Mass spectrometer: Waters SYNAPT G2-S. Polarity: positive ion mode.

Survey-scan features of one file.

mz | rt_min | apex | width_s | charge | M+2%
476.245 | 14.72 | 2.4e2 | 2 | - | -
294.667 | 14.73 | 3.2e2 | 2 | 2 | -
413.310 | 14.73 | 3.7e2 | 2 | - | -
425.212 | 14.73 | 3.0e2 | 2 | - | -
311.195 | 14.73 | 2.9e2 | 2 | - | -
435.232 | 14.73 | 2.5e2 | 2 | - | -
407.224 | 14.73 | 3.6e2 | 2 | - | -
500.298 | 14.73 | 3.5e2 | 7 | - | -
229.051 | 14.74 | 3.0e2 | 2 | - | -
435.297 | 14.74 | 2.5e2 | 4 | - | -
316.706 | 14.74 | 2.7e2 | 2 | - | -
423.297 | 14.74 | 2.7e2 | 11 | - | -
295.191 | 14.74 | 4.3e2 | 1 | - | -
517.307 | 14.74 | 3.5e2 | 3 | - | -
388.176 | 14.74 | 2.6e2 | 4 | - | -
543.322 | 14.75 | 3.2e2 | 7 | - | -
518.315 | 14.75 | 3.1e2 | 2 | - | -
507.257 | 14.75 | 3.3e2 | 6 | - | -
564.322 | 14.75 | 2.5e2 | 2 | - | -
546.310 | 14.75 | 3.8e2 | 3 | - | -
351.238 | 14.76 | 3.0e2 | 1 | - | -
506.268 | 14.76 | 2.8e2 | 1 | - | -
448.249 | 14.76 | 2.6e2 | 2 | - | -
465.263 | 14.76 | 3.8e2 | 4 | - | -
502.290 | 14.76 | 2.7e2 | 4 | - | -
340.225 | 14.76 | 2.5e2 | 4 | - | -
408.256 | 14.77 | 4.0e2 | 2 | - | -
464.245 | 14.77 | 3.3e2 | 2 | - | -
370.289 | 14.77 | 3.7e2 | 4 | - | -
565.338 | 14.77 | 2.7e2 | 2 | - | -
465.268 | 14.77 | 2.4e2 | 6 | - | -
539.244 | 14.78 | 3.2e2 | 5 | - | -
232.137 | 14.78 | 2.6e2 | 8 | - | -
388.180 | 14.78 | 2.5e2 | 4 | - | -
622.309 | 14.79 | 2.9e2 | 5 | - | -
479.275 | 14.79 | 3.9e2 | 4 | - | -
487.284 | 14.79 | 2.8e2 | 4 | - | -
615.341 | 14.79 | 2.4e2 | 4 | - | -
530.288 | 14.80 | 3.7e2 | 5 | - | -
434.264 | 14.82 | 2.5e2 | 5 | - | -
332.228 | 14.83 | 2.7e2 | 6 | - | -
295.197 | 14.84 | 2.7e2 | 5 | - | -
318.200 | 14.85 | 3.7e2 | 6 | - | -
336.230 | 14.85 | 3.5e2 | 6 | - | -
507.253 | 14.85 | 2.9e2 | 2 | - | -
168.618 | 14.86 | 4.7e2 | 6 | - | -
740.465 | 14.86 | 3.3e2 | 4 | 1 | -
222.031 | 14.86 | 3.3e2 | 10 | - | -
435.253 | 14.86 | 3.2e2 | 4 | - | -
566.336 | 14.86 | 3.1e2 | 6 | - | -
275.048 | 14.86 | 4.5e2 | 7 | - | -
551.277 | 14.86 | 4.4e2 | 2 | - | -
492.310 | 14.86 | 2.8e2 | 2 | - | -
502.295 | 14.86 | 3.3e2 | 3 | - | -
395.763 | 14.86 | 2.8e2 | 5 | - | -
557.301 | 14.87 | 4.1e2 | 1 | 1 | -
238.136 | 14.87 | 2.8e2 | 4 | - | -
337.216 | 14.87 | 2.7e2 | 2 | - | -
517.311 | 14.87 | 2.6e2 | 2 | - | -
520.319 | 14.87 | 4.7e2 | 4 | - | -
158.997 | 14.87 | 2.4e2 | 10 | - | -
507.257 | 14.88 | 4.0e2 | 2 | 1 | -
629.357 | 14.89 | 3.1e2 | 2 | - | -
517.304 | 14.89 | 4.4e2 | 8 | - | -
464.247 | 14.89 | 2.7e2 | 4 | - | -
232.138 | 14.89 | 2.6e2 | 4 | - | -
606.287 | 14.90 | 3.2e2 | 1 | - | -
191.647 | 14.90 | 3.0e2 | 2 | - | -
388.177 | 14.90 | 2.7e2 | 1 | - | -
388.717 | 14.90 | 2.6e2 | 3 | - | -
521.318 | 14.90 | 2.4e2 | 2 | - | -
383.291 | 14.90 | 3.5e2 | 4 | - | -
566.325 | 14.90 | 2.5e2 | 1 | - | -
622.293 | 14.90 | 2.4e2 | 2 | - | -
294.669 | 14.90 | 2.8e2 | 2 | - | -
427.328 | 14.90 | 2.5e2 | 4 | - | -
295.193 | 14.91 | 3.7e2 | 2 | - | -
451.249 | 14.91 | 2.4e2 | 5 | - | -
565.335 | 14.91 | 3.9e2 | 1 | - | -
487.279 | 14.91 | 2.4e2 | 3 | - | -
434.260 | 14.92 | 3.2e2 | 3 | - | -
431.221 | 14.92 | 4.7e2 | 6 | - | -
311.194 | 14.92 | 3.0e2 | 6 | - | -
569.336 | 14.92 | 2.9e2 | 7 | - | -
382.253 | 14.92 | 2.5e2 | 3 | 2 | -
69.034 | 14.93 | 3.1e2 | 1 | - | -
295.196 | 14.93 | 3.4e2 | 1 | - | -
500.297 | 14.93 | 3.0e2 | 5 | - | -
589.377 | 14.93 | 2.8e2 | 4 | - | -
465.266 | 14.94 | 3.2e2 | 4 | - | -
396.252 | 14.94 | 2.9e2 | 4 | - | -
222.029 | 14.94 | 3.2e2 | 2 | - | -
623.308 | 14.94 | 2.9e2 | 3 | - | -
537.266 | 14.95 | 2.8e2 | 4 | - | -
622.305 | 14.95 | 2.6e2 | 2 | - | -
348.189 | 14.95 | 2.5e2 | 3 | - | -
611.345 | 14.95 | 2.4e2 | 4 | - | -
784.496 | 14.96 | 3.5e2 | 2 | - | -
464.248 | 14.96 | 2.8e2 | 2 | - | -
273.661 | 14.96 | 2.7e2 | 2 | - | -
623.302 | 14.97 | 4.0e2 | 2 | - | -
546.310 | 14.97 | 3.9e2 | 6 | - | -
431.216 | 14.97 | 2.6e2 | 1 | - | -
784.488 | 14.97 | 3.8e2 | 3 | 1 | -
292.206 | 14.97 | 3.6e2 | 2 | - | -
325.214 | 14.97 | 2.8e2 | 2 | - | -
222.032 | 14.97 | 3.3e2 | 3 | - | -
666.312 | 14.97 | 3.0e2 | 3 | - | -
507.260 | 14.98 | 4.6e2 | 5 | 1 | -
584.351 | 14.98 | 2.6e2 | 3 | - | -
158.013 | 14.98 | 3.0e2 | 3 | - | -
621.294 | 14.98 | 4.0e2 | 2 | - | -
486.286 | 14.98 | 3.6e2 | 2 | - | -
666.318 | 14.98 | 3.6e2 | 2 | - | -
566.339 | 14.98 | 3.6e2 | 2 | - | -
369.290 | 14.98 | 3.5e2 | 1 | - | -
629.359 | 14.98 | 3.0e2 | 2 | - | -
475.249 | 14.98 | 3.0e2 | 5 | - | -
592.378 | 14.98 | 2.6e2 | 4 | - | -
517.309 | 14.99 | 3.1e2 | 2 | - | -
430.238 | 14.99 | 2.9e2 | 1 | - | -
565.328 | 14.99 | 3.8e2 | 4 | - | -
345.709 | 14.99 | 3.0e2 | 2 | - | -
450.344 | 14.99 | 2.7e2 | 1 | - | -
500.300 | 14.99 | 2.5e2 | 4 | - | -
665.324 | 15.00 | 3.1e2 | 3 | - | -
435.244 | 15.00 | 3.3e2 | 4 | - | -
273.666 | 15.00 | 3.0e2 | 8 | - | -
569.340 | 15.00 | 2.6e2 | 6 | - | -
431.222 | 15.01 | 4.7e2 | 5 | - | -
207.150 | 15.01 | 2.9e2 | 3 | - | -
316.707 | 15.01 | 2.8e2 | 4 | - | -
374.255 | 15.01 | 2.5e2 | 5 | - | -
517.304 | 15.01 | 4.2e2 | 4 | - | -
500.304 | 15.01 | 2.9e2 | 3 | - | -
557.307 | 15.01 | 2.7e2 | 4 | - | -
403.762 | 15.01 | 2.5e2 | 10 | - | -
309.183 | 15.01 | 2.5e2 | 4 | - | -
551.281 | 15.05 | 4.0e2 | 12 | 1 | -
622.302 | 15.05 | 3.2e2 | 6 | - | -
389.215 | 15.05 | 2.4e2 | 4 | - | -
418.236 | 15.05 | 3.4e2 | 3 | - | -
530.290 | 15.05 | 3.3e2 | 7 | - | -
489.269 | 15.05 | 3.2e2 | 3 | - | -
395.257 | 15.05 | 2.7e2 | 3 | - | -
348.186 | 15.05 | 2.4e2 | 6 | - | -
475.248 | 15.06 | 3.4e2 | 2 | - | -
294.671 | 15.06 | 2.7e2 | 4 | - | -
828.516 | 15.06 | 3.0e2 | 2 | - | -
435.256 | 15.06 | 2.5e2 | 4 | - | -
311.196 | 15.06 | 3.9e2 | 6 | - | -
565.336 | 15.06 | 3.6e2 | 7 | - | -
427.330 | 15.06 | 2.7e2 | 3 | - | -
408.259 | 15.06 | 2.6e2 | 6 | - | -
370.289 | 15.07 | 2.9e2 | 4 | - | -
551.287 | 15.07 | 3.7e2 | 3 | - | -
500.299 | 15.07 | 3.6e2 | 2 | - | -
325.212 | 15.07 | 3.2e2 | 3 | - | -
566.316 | 15.07 | 2.6e2 | 1 | - | -
222.030 | 15.07 | 3.1e2 | 4 | - | -
350.721 | 15.08 | 2.8e2 | 5 | - | -
295.195 | 15.09 | 4.4e2 | 6 | - | -
279.093 | 15.09 | 4.3e2 | 3 | - | -
506.270 | 15.09 | 4.1e2 | 12 | - | -
158.996 | 15.09 | 2.8e2 | 3 | - | -
332.227 | 15.09 | 2.5e2 | 4 | - | -
479.279 | 15.09 | 2.4e2 | 2 | - | -
394.254 | 15.10 | 3.2e2 | 4 | - | -
569.335 | 15.10 | 3.1e2 | 4 | 1 | -
589.379 | 15.10 | 2.8e2 | 3 | - | -
260.664 | 15.10 | 3.8e2 | 5 | - | -
435.253 | 15.10 | 2.6e2 | 3 | - | -
543.321 | 15.11 | 3.8e2 | 5 | - | -
619.367 | 15.11 | 2.9e2 | 2 | - | -
530.295 | 15.11 | 2.5e2 | 1 | - | -
531.320 | 15.11 | 2.4e2 | 3 | - | -
389.220 | 15.11 | 2.4e2 | 3 | - | -
552.320 | 15.12 | 3.0e2 | 3 | - | -
292.197 | 15.12 | 3.3e2 | 1 | - | -
492.311 | 15.12 | 3.3e2 | 5 | - | -
473.283 | 15.12 | 3.1e2 | 5 | - | -
564.339 | 15.12 | 3.9e2 | 2 | - | -
272.162 | 15.12 | 2.9e2 | 2 | - | -
318.205 | 15.13 | 3.0e2 | 3 | - | -
413.308 | 15.13 | 2.4e2 | 2 | - | -
486.285 | 15.13 | 4.4e2 | 3 | 1 | -
294.669 | 15.13 | 3.4e2 | 5 | - | -
388.719 | 15.13 | 2.5e2 | 2 | - | -
501.289 | 15.13 | 2.4e2 | 2 | - | -
222.032 | 15.14 | 4.0e2 | 1 | - | -
237.638 | 15.14 | 3.4e2 | 1 | - | -
246.068 | 15.14 | 3.2e2 | 2 | - | -
530.288 | 15.14 | 2.7e2 | 2 | - | -
310.691 | 15.14 | 4.8e2 | 6 | - | -
565.326 | 15.14 | 4.5e2 | 3 | - | -
465.262 | 15.14 | 4.4e2 | 8 | - | -
273.662 | 15.14 | 3.8e2 | 2 | - | -
140.002 | 15.14 | 4.3e2 | 3 | - | -
296.692 | 15.14 | 4.0e2 | 2 | - | -
382.255 | 15.14 | 2.7e2 | 3 | - | -
545.319 | 15.14 | 2.4e2 | 3 | - | -
158.996 | 15.15 | 3.0e2 | 2 | - | -
489.265 | 15.15 | 2.6e2 | 6 | - | -
520.327 | 15.15 | 3.4e2 | 6 | - | -
434.258 | 15.15 | 3.4e2 | 2 | - | -
591.372 | 15.15 | 2.7e2 | 3 | - | -
348.189 | 15.15 | 2.6e2 | 3 | - | -
339.229 | 15.16 | 3.2e2 | 2 | - | -
418.237 | 15.17 | 2.4e2 | 2 | - | -
434.235 | 15.17 | 4.6e2 | 1 | - | -
479.277 | 15.17 | 3.8e2 | 3 | - | -
537.268 | 15.17 | 2.5e2 | 3 | - | -
619.372 | 15.18 | 4.8e2 | 7 | - | -
339.226 | 15.19 | 2.4e2 | 2 | - | -
256.965 | 15.19 | 4.3e2 | 3 | - | -
546.317 | 15.19 | 2.9e2 | 1 | - | -
546.295 | 15.19 | 2.4e2 | 2 | - | -
292.202 | 15.19 | 4.1e2 | 2 | - | -
622.302 | 15.19 | 3.4e2 | 4 | - | -
475.246 | 15.19 | 2.9e2 | 2 | - | -
316.191 | 15.20 | 3.8e2 | 1 | - | -
611.349 | 15.20 | 3.0e2 | 3 | - | -
403.758 | 15.20 | 2.7e2 | 1 | - | -
294.672 | 15.20 | 2.5e2 | 4 | - | -
434.257 | 15.21 | 4.8e2 | 5 | 1 | -
316.707 | 15.21 | 2.4e2 | 4 | - | -
339.230 | 15.21 | 4.0e2 | 1 | - | -
273.665 | 15.21 | 3.4e2 | 1 | - | -
372.757 | 15.21 | 3.3e2 | 3 | - | -
396.252 | 15.21 | 2.8e2 | 1 | - | -
147.012 | 15.22 | 4.0e2 | 1 | - | -
546.310 | 15.22 | 3.5e2 | 7 | - | -
507.262 | 15.22 | 3.0e2 | 2 | - | -
551.288 | 15.22 | 2.4e2 | 1 | - | -
623.310 | 15.23 | 2.7e2 | 1 | - | -
408.259 | 15.23 | 3.7e2 | 1 | - | -
479.278 | 15.23 | 3.6e2 | 1 | - | -
332.228 | 15.23 | 3.5e2 | 1 | - | -
311.194 | 15.23 | 2.8e2 | 1 | - | -
348.190 | 15.23 | 2.7e2 | 5 | - | -
479.259 | 15.23 | 2.7e2 | 5 | - | -
350.719 | 15.24 | 3.1e2 | 3 | - | -
552.280 | 15.24 | 2.8e2 | 1 | - | -
492.310 | 15.24 | 3.6e2 | 6 | - | -
479.268 | 15.24 | 2.8e2 | 6 | - | -
323.199 | 15.24 | 2.8e2 | 6 | - | -
388.252 | 15.24 | 2.9e2 | 5 | - | -
552.315 | 15.25 | 3.3e2 | 3 | - | -
393.249 | 15.25 | 2.6e2 | 1 | - | -
413.312 | 15.27 | 4.7e2 | 3 | - | -
246.065 | 15.28 | 3.6e2 | 5 | - | -
565.336 | 15.28 | 3.6e2 | 2 | - | -
619.381 | 15.28 | 3.3e2 | 4 | - | -
318.196 | 15.28 | 2.5e2 | 3 | - | -
566.341 | 15.29 | 3.6e2 | 7 | - | -
520.320 | 15.29 | 2.4e2 | 6 | - | -
350.723 | 15.30 | 2.6e2 | 5 | - | -
171.150 | 15.30 | 2.5e2 | 2 | - | -
222.030 | 15.31 | 4.7e2 | 2 | - | -
634.385 | 15.31 | 3.6e2 | 2 | - | -
383.292 | 15.31 | 3.4e2 | 6 | - | -
623.300 | 15.31 | 2.9e2 | 4 | - | -
473.286 | 15.32 | 3.9e2 | 3 | - | -
478.260 | 15.32 | 4.4e2 | 2 | - | -
589.384 | 15.32 | 3.9e2 | 1 | - | -
246.069 | 15.32 | 3.4e2 | 9 | - | -
408.252 | 15.32 | 3.5e2 | 2 | - | -
270.217 | 15.32 | 2.5e2 | 6 | - | -
634.400 | 15.33 | 3.2e2 | 5 | - | -
434.256 | 15.34 | 3.0e2 | 5 | - | -
621.299 | 15.34 | 2.5e2 | 2 | - | -
591.384 | 15.35 | 3.8e2 | 1 | - | -
611.346 | 15.35 | 2.5e2 | 6 | - | -
158.013 | 15.36 | 2.9e2 | 3 | - | -
407.222 | 15.36 | 4.0e2 | 8 | - | -
435.245 | 15.36 | 2.9e2 | 4 | - | -
318.195 | 15.37 | 4.8e2 | 1 | - | -
396.250 | 15.37 | 2.4e2 | 2 | - | -
565.342 | 15.37 | 3.8e2 | 1 | - | -
388.717 | 15.37 | 3.2e2 | 5 | 2 | -
562.316 | 15.37 | 3.2e2 | 2 | - | -
316.709 | 15.37 | 2.7e2 | 1 | - | -
518.306 | 15.37 | 2.7e2 | 2 | - | -
485.284 | 15.38 | 3.4e2 | 1 | - | -
297.194 | 15.38 | 3.3e2 | 3 | - | -
531.321 | 15.38 | 2.7e2 | 3 | - | -
475.246 | 15.38 | 2.5e2 | 4 | - | -
619.371 | 15.38 | 4.3e2 | 3 | - | -
666.316 | 15.38 | 3.4e2 | 4 | - | -
549.331 | 15.38 | 2.6e2 | 4 | - | -
383.291 | 15.39 | 3.1e2 | 3 | - | -
246.066 | 15.39 | 2.4e2 | 3 | - | -
546.299 | 15.39 | 2.4e2 | 1 | - | -
316.191 | 15.39 | 4.2e2 | 1 | - | -
332.226 | 15.39 | 3.5e2 | 2 | - | -
273.664 | 15.39 | 3.3e2 | 8 | - | -
171.150 | 15.39 | 3.1e2 | 3 | - | -
501.281 | 15.39 | 3.1e2 | 10 | - | -
500.298 | 15.39 | 3.0e2 | 2 | - | -
434.263 | 15.39 | 3.0e2 | 1 | - | -
623.303 | 15.39 | 2.8e2 | 2 | - | -
546.311 | 15.39 | 2.6e2 | 2 | - | -
311.191 | 15.39 | 2.5e2 | 2 | - | -
350.718 | 15.39 | 2.4e2 | 4 | - | -
404.261 | 15.39 | 2.4e2 | 1 | - | -
318.701 | 15.40 | 2.4e2 | 2 | - | -
294.669 | 15.40 | 3.7e2 | 2 | 2 | -
158.996 | 15.40 | 3.0e2 | 2 | - | -
552.319 | 15.41 | 3.6e2 | 4 | - | -
424.281 | 15.41 | 2.5e2 | 2 | - | -
191.648 | 15.42 | 3.1e2 | 1 | - | -
111.092 | 15.42 | 3.3e2 | 2 | - | -
537.267 | 15.42 | 2.4e2 | 2 | - | -
546.313 | 15.42 | 3.2e2 | 6 | - | -
339.231 | 15.42 | 2.6e2 | 7 | - | -
592.378 | 15.42 | 2.4e2 | 2 | - | -
552.287 | 15.43 | 3.0e2 | 2 | - | -
309.185 | 15.43 | 2.8e2 | 9 | - | -
531.315 | 15.43 | 2.7e2 | 1 | - | -
507.273 | 15.43 | 2.8e2 | 2 | - | -
260.164 | 15.43 | 4.7e2 | 2 | - | -
499.292 | 15.43 | 3.5e2 | 2 | - | -
279.094 | 15.44 | 3.9e2 | 12 | - | -
559.315 | 15.44 | 2.6e2 | 3 | - | -
388.254 | 15.44 | 2.9e2 | 3 | - | -
158.998 | 15.44 | 2.6e2 | 1 | - | -
434.263 | 15.45 | 3.2e2 | 1 | - | -
374.255 | 15.45 | 3.1e2 | 3 | - | -
508.260 | 15.45 | 2.6e2 | 6 | - | -
545.300 | 15.45 | 4.4e2 | 6 | - | -
332.229 | 15.45 | 4.1e2 | 1 | - | -
665.306 | 15.45 | 3.4e2 | 5 | 1 | -
292.202 | 15.45 | 4.4e2 | 8 | - | -
350.720 | 15.45 | 3.4e2 | 12 | - | -
589.379 | 15.45 | 3.1e2 | 4 | - | -
337.213 | 15.45 | 2.4e2 | 3 | - | -
387.197 | 15.46 | 2.4e2 | 4 | - | -
569.329 | 15.47 | 2.8e2 | 5 | - | -
297.196 | 15.47 | 3.2e2 | 7 | - | -
291.171 | 15.47 | 2.8e2 | 3 | - | -
621.308 | 15.47 | 2.7e2 | 4 | - | -
418.236 | 15.47 | 2.5e2 | 6 | - | -
479.263 | 15.51 | 2.4e2 | 7 | - | -
427.329 | 15.53 | 2.9e2 | 3 | - | -
294.670 | 15.53 | 3.3e2 | 6 | - | -
592.383 | 15.53 | 2.8e2 | 6 | - | -
170.129 | 15.53 | 2.5e2 | 4 | - | -
562.320 | 15.53 | 2.4e2 | 4 | - | -
474.299 | 15.53 | 3.1e2 | 4 | - | -
435.245 | 15.53 | 2.5e2 | 6 | - | -
566.328 | 15.54 | 3.2e2 | 5 | - | -
273.666 | 15.54 | 2.4e2 | 2 | - | -
332.227 | 15.54 | 3.8e2 | 7 | - | -
184.171 | 15.54 | 2.4e2 | 1 | - | -
222.031 | 15.54 | 4.9e2 | 7 | - | -
246.068 | 15.54 | 2.8e2 | 5 | - | -
254.164 | 15.55 | 4.2e2 | 2 | - | -
408.259 | 15.55 | 3.3e2 | 8 | - | -
507.321 | 15.55 | 3.1e2 | 6 | - | -
111.092 | 15.55 | 2.9e2 | 3 | - | -
545.293 | 15.55 | 2.7e2 | 2 | - | -
611.348 | 15.56 | 2.7e2 | 4 | - | -
310.690 | 15.56 | 4.9e2 | 2 | - | -
479.276 | 15.56 | 4.8e2 | 1 | - | -
569.337 | 15.56 | 4.5e2 | 3 | - | -
492.304 | 15.56 | 3.3e2 | 2 | - | -
316.192 | 15.56 | 2.4e2 | 6 | - | -
619.378 | 15.57 | 3.3e2 | 6 | - | -
388.256 | 15.57 | 2.9e2 | 3 | - | -
507.247 | 15.57 | 2.7e2 | 2 | - | -
139.123 | 15.57 | 2.4e2 | 7 | - | -
294.666 | 15.57 | 2.9e2 | 2 | - | -
499.293 | 15.57 | 4.8e2 | 3 | - | -
434.255 | 15.57 | 4.5e2 | 7 | - | -
403.260 | 15.57 | 4.4e2 | 2 | - | -
537.272 | 15.57 | 2.4e2 | 1 | - | -
408.264 | 15.58 | 2.6e2 | 1 | - | -
395.762 | 15.58 | 3.4e2 | 7 | 2 | -
507.323 | 15.58 | 2.9e2 | 2 | - | -
435.249 | 15.59 | 3.9e2 | 1 | - | -
619.371 | 15.59 | 3.0e2 | 2 | - | -
295.222 | 15.59 | 2.7e2 | 5 | - | -
485.280 | 15.59 | 4.2e2 | 5 | - | -
292.202 | 15.60 | 4.8e2 | 4 | - | -
566.334 | 15.60 | 4.6e2 | 2 | - | -
589.381 | 15.60 | 4.3e2 | 2 | - | -
413.314 | 15.60 | 4.2e2 | 4 | - | -
492.311 | 15.60 | 4.2e2 | 12 | - | -
479.259 | 15.60 | 2.4e2 | 4 | - | -
531.318 | 15.60 | 3.5e2 | 1 | - | -
408.261 | 15.60 | 3.1e2 | 1 | - | -
473.320 | 15.60 | 2.6e2 | 3 | - | -
411.225 | 15.60 | 2.4e2 | 4 | - | -
519.321 | 15.61 | 3.8e2 | 3 | - | -
388.718 | 15.61 | 3.7e2 | 2 | - | -
591.385 | 15.61 | 3.5e2 | 4 | - | -
379.272 | 15.61 | 2.5e2 | 4 | - | -
279.097 | 15.61 | 2.7e2 | 2 | - | -
549.330 | 15.61 | 3.2e2 | 10 | - | -
479.268 | 15.61 | 3.2e2 | 4 | - | -
